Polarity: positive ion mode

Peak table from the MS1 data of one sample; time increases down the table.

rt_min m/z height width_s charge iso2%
11.87 143.966 3.9e1 28 - -
11.88 182.980 6.2e1 4 - -
11.89 529.420 4.3e1 12 - -
11.91 154.994 4.6e1 3 - -
11.93 335.286 6.5e1 9 - -
11.95 366.326 6.7e1 6 - -
11.95 454.377 6.6e1 5 1 -
11.95 410.356 5.9e1 5 - -
11.95 184.990 5.9e1 4 - -
11.97 154.991 5.7e1 5 - -
11.97 542.433 4.3e1 8 - -
11.97 529.428 4.0e1 4 - -
11.99 410.351 6.4e1 10 - -
12.01 380.336 4.1e1 4 - -
12.02 542.423 4.9e1 4 - -
12.04 529.420 4.8e1 4 - -
12.05 454.383 6.5e1 6 - -
12.06 498.402 7.1e1 21 - -
12.08 335.283 7.5e1 13 - -
12.09 366.329 6.0e1 11 1 -
12.11 616.466 6.7e1 27 - -
12.12 335.287 8.2e1 3 - -
12.14 182.977 6.5e1 8 - -
12.14 529.429 4.7e1 7 - -
12.16 186.969 8.2e1 16 - -
12.19 542.429 6.2e1 14 - -
12.19 572.440 9.6e1 34 - -
12.21 528.414 1.5e2 21 - -
12.21 454.378 8.3e1 16 - -
12.22 484.388 1.7e2 33 1 -
12.22 335.285 8.4e1 9 - -
12.22 380.333 5.7e1 9 - -
12.24 440.363 1.4e2 31 - -
12.24 423.344 4.8e1 5 - -
12.24 184.991 6.8e1 12 - -
12.25 410.351 8.9e1 12 - -
12.25 379.312 6.4e1 29 - -
12.27 366.331 5.9e1 10 - -
12.27 423.339 5.2e1 10 - -
12.28 396.339 1.1e2 33 1 -
12.28 184.993 7.5e1 13 - -
12.28 401.295 4.4e1 4 - -
12.29 498.407 5.9e1 17 - -
12.31 154.992 5.4e1 5 - -
12.31 380.336 5.1e1 5 - -
12.32 335.288 6.0e1 7 - -
12.33 184.991 8.0e1 11 - -
12.34 182.976 7.7e1 9 - -
12.37 186.974 7.7e1 11 - -
12.41 101.072 4.0e1 4 - -
12.45 454.379 5.5e1 6 - -
12.46 556.453 4.7e1 15 - -
12.47 484.393 9.1e1 7 - -
12.47 600.468 5.1e1 23 - -
12.48 182.966 4.6e1 4 - -
12.51 454.377 4.3e1 6 - -
12.51 223.998 4.0e1 9 - -
12.53 396.340 4.8e1 4 - -
12.54 112.522 4.1e1 37 - -
12.55 410.358 4.8e1 12 - -
12.57 279.167 4.6e1 26 - -
12.58 149.959 4.4e1 22 - -
12.62 139.994 8.3e1 71 - -
12.62 410.351 4.3e1 6 - -
12.63 182.975 8.5e1 10 - -
12.65 556.439 5.0e1 3 - -
12.65 205.094 4.0e1 9 - -
12.65 366.324 4.0e1 4 - -
12.66 141.965 8.0e1 12 - -
12.66 223.996 5.2e1 9 - -
12.67 512.421 6.1e1 35 - -
12.67 410.360 4.1e1 4 - -
12.69 149.029 1.3e2 27 - -
12.71 454.384 4.1e1 7 - -
12.73 396.343 4.8e1 6 - -
12.73 205.093 4.6e1 10 - -
12.73 600.460 3.9e1 4 - -
12.74 182.970 7.7e1 5 - -
12.75 484.389 7.0e1 7 1 -
12.76 528.416 6.2e1 14 - -
12.76 424.372 4.1e1 9 - -
12.77 542.435 4.2e1 3 - -
12.79 468.392 6.0e1 7 - -
12.79 454.375 4.3e1 5 - -
12.79 335.284 3.9e1 10 - -
12.81 141.988 4.7e1 7 - -
12.81 424.363 4.5e1 3 - -
12.82 484.395 5.8e1 3 - -
12.82 556.447 5.0e1 11 - -
12.83 572.444 4.5e1 12 - -
12.84 498.402 4.2e1 13 - -
12.85 182.975 9.7e1 12 - -
12.85 165.992 4.2e1 20 - -
12.87 141.966 8.3e1 4 - -
12.87 186.977 7.7e1 10 - -
12.87 410.356 5.4e1 14 - -
12.87 366.335 4.8e1 10 - -
12.90 223.994 5.9e1 7 - -
12.92 154.971 4.4e1 4 - -
12.93 468.396 6.1e1 3 - -
12.93 424.370 4.7e1 8 - -
12.93 454.383 4.7e1 15 - -
12.95 223.997 6.0e1 15 - -
12.98 396.349 5.7e1 13 - -
12.99 141.965 7.9e1 25 - -
12.99 556.446 5.0e1 27 - -
13.00 394.347 4.2e1 8 - -
13.01 182.970 8.8e1 6 - -
13.01 468.398 5.5e1 3 - -
13.04 223.994 7.1e1 6 - -
13.04 154.982 6.3e1 7 - -
13.04 570.460 4.1e1 7 - -
13.05 410.365 5.7e1 5 - -
13.05 149.028 3.9e1 38 - -
13.07 143.967 5.8e1 47 - -
13.08 149.960 4.0e1 22 - -
13.10 528.412 5.2e1 5 - -
13.13 396.349 5.4e1 9 - -
13.13 512.410 4.3e1 6 - -
13.18 184.994 9.0e1 5 - -
13.19 422.371 4.8e1 6 - -
13.20 154.976 5.8e1 8 - -
13.21 498.408 4.1e1 6 - -
13.22 440.372 6.3e1 6 - -
13.23 141.992 4.6e1 6 - -
13.23 424.373 4.9e1 6 - -
13.23 526.439 4.8e1 5 - -
13.23 165.990 4.6e1 12 - -
13.24 143.967 6.2e1 15 - -
13.24 570.456 5.4e1 7 - -
13.24 423.360 4.6e1 6 - -
13.24 512.423 4.3e1 6 - -
13.26 335.284 4.1e1 18 - -
13.28 526.429 4.8e1 14 - -
13.28 143.964 5.6e1 4 - -
13.30 139.995 1.1e2 4 - -
13.30 440.368 6.8e1 3 - -
13.32 366.331 4.0e1 16 - -
13.33 410.370 7.3e1 8 - -
13.33 424.381 7.0e1 15 - -
13.34 440.372 5.8e1 2 - -
13.34 498.401 4.2e1 8 - -
13.35 396.354 6.9e1 13 1 -
13.36 196.001 3.9e1 20 - -
13.37 526.433 5.4e1 7 - -
13.39 440.362 6.1e1 5 - -
13.39 423.366 4.0e1 8 - -
13.40 438.390 5.6e1 8 - -
13.40 434.376 4.3e1 3 - -
13.41 528.422 6.5e1 8 - -
13.41 424.387 6.3e1 7 - -
13.44 154.977 7.2e1 8 - -
13.45 526.441 5.3e1 11 - -
13.45 438.396 5.3e1 5 - -
13.45 454.388 4.3e1 4 - -
13.45 512.415 4.1e1 6 - -
13.46 165.992 4.4e1 29 - -
13.47 468.390 4.2e1 4 - -
13.48 570.459 5.1e1 10 - -
13.50 380.329 4.1e1 5 - -
13.50 182.969 1.1e2 5 - -
13.50 223.995 7.9e1 27 - -
13.50 639.283 7.5e1 17 1 12
13.50 454.377 4.4e1 3 - -
13.51 141.965 6.1e1 7 - -
13.51 450.409 4.4e1 5 - -
13.52 186.981 7.6e1 8 - -
13.52 452.418 4.5e1 4 - -
13.52 149.960 3.9e1 17 - -
13.53 422.384 7.1e1 6 - -
13.53 436.394 6.2e1 12 - -
13.54 528.423 5.7e1 5 - -
13.54 454.385 4.9e1 4 - -
13.54 398.381 4.4e1 21 - -
13.55 512.422 4.1e1 5 - -
13.55 790.589 3.9e1 18 - -
13.56 480.451 3.9e1 19 - -
13.58 186.987 7.5e1 8 - -
13.58 335.281 4.9e1 10 - -
13.58 600.463 4.4e1 7 - -
13.59 424.392 7.5e1 13 - -
13.59 408.365 6.1e1 25 - -
13.60 366.328 4.9e1 9 - -
13.60 454.373 4.5e1 4 - -
13.61 154.973 5.6e1 9 - -
13.61 448.397 4.4e1 12 - -
13.61 158.006 3.9e1 8 - -
13.62 570.467 6.5e1 21 - -
13.62 556.443 5.1e1 3 - -
13.62 506.468 4.3e1 17 - -
13.62 380.333 4.0e1 4 - -
13.64 482.409 5.2e1 2 - -
13.64 548.520 4.5e1 10 - -
13.65 115.970 4.9e1 91 - -
13.66 434.376 5.3e1 5 - -
13.67 513.449 5.0e1 3 - -
13.68 141.965 7.3e1 14 - -
13.68 550.536 4.9e1 24 - -
13.69 186.983 8.1e1 4 - -
13.70 223.996 8.8e1 9 - -
13.70 528.423 6.9e1 9 - -
13.70 426.407 4.6e1 5 - -
13.70 834.618 4.5e1 11 - -
13.71 141.990 5.8e1 13 - -
13.72 223.994 8.9e1 5 - -
13.72 790.585 8.1e1 5 - -
13.72 412.394 5.0e1 5 - -
13.72 615.490 4.7e1 4 - -
13.72 520.485 4.4e1 7 - -
13.72 411.379 4.1e1 11 - -
13.73 408.369 5.5e1 9 - -
13.73 834.607 5.2e1 6 - -
13.73 366.320 4.0e1 4 - -
13.74 408.363 6.4e1 12 - -
13.74 790.593 6.2e1 3 - -
13.74 396.354 6.1e1 31 - -
13.74 556.454 6.1e1 7 - -
13.75 484.389 9.2e1 56 - -
13.75 747.573 4.8e1 8 1 -
13.76 143.966 7.2e1 38 - -
13.76 452.416 6.1e1 4 - -
13.76 426.414 4.7e1 8 - -
13.76 384.367 4.1e1 10 - -
13.77 422.381 7.1e1 27 - -
13.77 398.383 4.2e1 9 - -
13.78 182.972 1.3e2 18 - -
13.78 702.531 1.0e2 4 1 -
13.78 154.977 6.2e1 8 - -
13.78 425.394 4.4e1 9 - -
13.78 420.367 4.3e1 8 - -
13.78 394.356 4.2e1 5 - -
13.78 564.549 3.9e1 17 - -
13.78 484.394 7.4e1 8 - -
13.78 522.500 4.9e1 18 - -
13.79 526.432 6.9e1 6 - -
13.79 468.389 5.4e1 3 - -
13.79 552.551 4.2e1 7 - -
13.81 186.984 8.5e1 4 - -
13.81 659.520 5.2e1 18 - -
13.82 480.460 4.0e1 7 - -
13.83 834.621 5.3e1 6 - -
13.83 548.525 4.1e1 4 - -
13.85 522.509 4.9e1 4 - -
13.85 608.607 4.4e1 15 - -
13.86 412.401 7.2e1 7 - -
13.86 454.371 4.6e1 5 - -
13.86 280.272 4.3e1 17 - -
13.87 790.592 7.6e1 10 - -
13.88 538.533 5.6e1 14 - -
13.88 520.491 4.8e1 6 - -
13.88 524.524 4.5e1 9 - -
13.89 702.539 1.3e2 37 - -
13.89 436.401 8.9e1 11 - -
13.89 448.395 6.9e1 12 - -
13.89 747.564 5.1e1 8 - -
13.89 453.419 4.1e1 4 - -
13.89 141.965 7.0e1 18 - -
13.89 434.383 5.7e1 25 - -
13.89 542.445 4.9e1 5 - -
13.90 615.489 7.7e1 7 - -
13.90 411.377 4.6e1 9 - -
13.90 420.370 4.5e1 4 - -
13.90 578.571 4.4e1 4 - -
13.90 490.439 4.2e1 7 - -
13.91 438.402 1.3e2 20 - -
13.91 394.354 5.1e1 4 - -
13.91 425.391 4.7e1 4 - -
13.91 791.597 4.6e1 18 - -
13.91 474.408 4.1e1 7 - -
13.92 186.986 8.5e1 14 - -
13.92 494.466 5.3e1 7 - -
13.92 508.481 5.1e1 5 - -
13.92 576.559 4.3e1 5 - -
13.93 482.416 8.3e1 4 - -
13.93 572.470 7.1e1 3 - -
13.93 408.368 6.5e1 9 - -
13.93 427.397 5.7e1 5 - -
13.93 468.391 5.1e1 5 - -
13.93 703.550 5.0e1 6 - -
13.93 564.539 4.5e1 3 - -
13.94 658.515 1.4e2 54 - -
13.94 422.382 6.6e1 9 - -
13.94 548.516 5.8e1 15 1 -
13.94 510.510 4.7e1 14 - -
13.94 606.601 4.5e1 13 - -
13.94 580.582 4.3e1 4 - -
13.94 530.478 4.2e1 7 - -
13.94 165.993 3.9e1 11 - -
13.94 410.369 1.0e2 26 - -
13.94 512.417 5.1e1 6 - -
13.94 478.437 4.8e1 4 - -
13.94 488.424 4.3e1 5 - -
13.95 466.439 6.7e1 12 - -
13.95 492.457 5.0e1 17 - -
13.96 484.390 8.7e1 13 - -
13.96 423.372 5.5e1 7 - -
13.96 556.467 5.2e1 4 - -
13.96 149.031 4.2e1 14 - -
13.97 552.545 5.3e1 10 - -
13.97 446.374 4.0e1 4 - -
13.98 448.400 6.8e1 8 - -
13.98 398.378 4.8e1 11 - -
13.98 440.356 4.7e1 4 - -
13.99 141.992 6.0e1 11 - -
13.99 518.473 4.0e1 8 - -
13.99 504.462 3.9e1 15 - -
14.00 614.489 1.5e2 19 - -
14.00 485.390 4.3e1 16 - -
14.01 451.406 6.7e1 15 - -
14.01 371.105 5.3e1 5 - -
14.01 520.489 4.9e1 5 - -
14.01 580.589 4.6e1 4 - -
14.02 570.469 1.4e2 18 - -
14.02 158.970 5.2e1 20 - -
14.03 184.992 1.5e2 83 - -
14.03 746.564 1.0e2 49 - -
14.03 790.590 6.9e1 22 - -
14.03 524.515 6.1e1 17 - -
14.03 556.461 5.7e1 5 - -
14.03 584.479 4.7e1 9 - -
14.03 463.139 4.7e1 6 - -
14.03 446.386 4.2e1 12 - -
14.03 608.616 4.0e1 9 - -
14.03 494.182 3.9e1 9 - -
14.04 297.092 4.5e1 6 - -
14.05 615.491 6.9e1 6 - -
14.05 572.446 6.6e1 7 - -
14.05 371.111 5.6e1 7 - -
14.05 477.426 4.2e1 5 - -
14.05 412.403 7.2e1 6 - -
14.05 409.364 4.1e1 3 - -
14.06 434.381 5.5e1 8 - -
14.06 479.445 4.2e1 10 - -
14.06 377.331 4.0e1 14 - -
14.06 366.327 4.0e1 5 - -
14.07 484.396 8.8e1 4 - -
14.07 510.499 5.7e1 13 - -
14.07 552.552 5.7e1 6 - -
14.07 584.499 5.7e1 3 - -
14.07 421.360 5.6e1 13 - -
14.07 747.572 4.5e1 7 - -
14.08 453.424 6.9e1 8 - -
14.08 562.536 5.4e1 20 - -
14.08 467.448 4.2e1 7 - -
14.08 489.426 4.2e1 4 - -
14.09 480.458 6.4e1 12 - -
14.09 428.422 6.3e1 6 - -
14.09 463.410 5.9e1 11 - -
14.09 427.406 5.4e1 26 - -
14.09 518.469 4.9e1 7 - -
14.09 425.395 4.7e1 15 - -
14.09 590.564 4.5e1 5 - -
14.09 558.507 4.4e1 15 - -
14.09 618.599 4.1e1 12 - -
14.10 464.424 1.2e2 4 - -
14.10 512.519 4.1e1 6 - -
14.10 588.545 4.1e1 20 - -
14.10 491.439 3.9e1 4 - -
14.10 548.525 6.3e1 3 1 -
14.10 154.974 4.8e1 17 - -
14.10 477.433 4.3e1 4 - -
14.10 582.594 4.0e1 10 - -
14.11 526.438 1.5e2 33 - -
14.11 534.504 6.4e1 29 - -
14.12 614.491 1.5e2 27 - -
14.12 482.412 9.7e1 6 1 -
14.12 445.125 8.5e1 14 - -
14.12 451.415 6.0e1 5 - -
14.12 590.571 5.1e1 19 - -
14.13 462.413 8.8e1 22 - -
14.13 465.420 7.9e1 5 - -
14.13 528.419 7.6e1 4 - -
14.13 536.512 6.9e1 4 - -
14.13 463.415 5.7e1 8 - -
14.13 423.370 5.4e1 6 - -
14.13 507.476 3.9e1 3 - -
14.14 560.514 5.1e1 15 - -
14.14 463.139 4.8e1 6 - -
14.15 661.225 8.6e1 7 - -
14.15 538.533 6.6e1 10 - -
14.15 594.590 4.7e1 11 - -
14.16 562.529 6.7e1 3 - -
14.16 512.420 5.0e1 2 - -
14.16 678.251 4.3e1 5 - -
14.16 186.986 8.8e1 3 - -
14.16 520.487 6.5e1 6 - -
14.16 672.522 4.5e1 7 - -
14.17 476.427 1.0e2 17 - -
14.17 467.444 4.8e1 3 - -
14.17 678.263 4.6e1 11 - -
14.18 426.412 9.5e1 9 - -
14.18 510.504 6.4e1 5 - -
14.18 546.501 6.2e1 16 - -
14.18 584.491 6.2e1 9 - -
14.18 440.366 6.1e1 7 - -
14.18 487.384 4.9e1 4 - -
14.18 435.382 4.7e1 16 - -
14.18 491.449 4.6e1 5 - -
14.19 540.452 5.9e1 17 - -
14.19 504.457 5.8e1 8 - -
